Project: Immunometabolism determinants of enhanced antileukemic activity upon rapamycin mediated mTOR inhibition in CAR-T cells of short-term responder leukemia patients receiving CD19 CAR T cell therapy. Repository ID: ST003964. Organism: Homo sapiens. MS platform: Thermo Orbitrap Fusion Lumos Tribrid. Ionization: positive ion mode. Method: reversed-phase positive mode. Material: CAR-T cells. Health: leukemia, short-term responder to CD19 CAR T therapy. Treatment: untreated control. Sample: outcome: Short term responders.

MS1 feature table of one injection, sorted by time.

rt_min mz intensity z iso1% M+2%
13.71 288.2536 5.5e5 - - -
13.71 323.2210 4.8e5 - - -
13.71 825.5827 3.8e5 - - -
13.72 395.1679 4.0e5 - - -
13.72 301.1645 3.8e5 - - -
13.72 153.1274 3.4e5 - - -
13.73 186.1853 7.0e5 - - -
13.73 445.2794 3.1e5 - - -
13.73 167.1430 3.1e5 - - -
13.73 335.1834 2.9e5 - - -
13.74 365.2322 5.0e5 - - -
13.74 613.3194 3.8e5 - - -
13.74 307.2266 3.6e5 - - -
13.74 155.0703 3.4e5 - - -
13.74 288.1961 3.4e5 - - -
13.74 507.2941 3.0e5 - - -
13.75 265.2163 8.2e5 - - -
13.75 325.2374 7.4e5 - - -
13.75 165.9829 4.0e5 - - -
13.75 292.1759 3.7e5 - - -
13.75 445.2414 3.5e5 - - -
13.75 305.2101 3.4e5 - - -
13.76 300.2536 5.8e5 - - -
13.76 339.2528 5.3e5 - - -
13.76 165.1274 3.1e5 - - -
13.77 429.2099 3.7e5 - - -
13.78 430.3893 7.0e5 - - -
13.78 283.2268 6.1e5 - - -
13.78 453.2834 3.0e5 - - -
13.79 116.0526 8.8e5 - - -
13.79 179.1431 4.5e5 - - -
13.79 467.2252 3.7e5 - - -
13.79 441.2843 3.5e5 - - -
13.79 100.0137 3.3e5 - - -
13.79 527.2835 3.0e5 - - -
13.80 502.2935 4.3e5 - - -
13.80 107.0855 3.0e5 - - -
13.81 382.3163 1.5e6 - - -
13.81 523.2886 5.0e5 - - -
13.81 103.0753 4.5e5 - - -
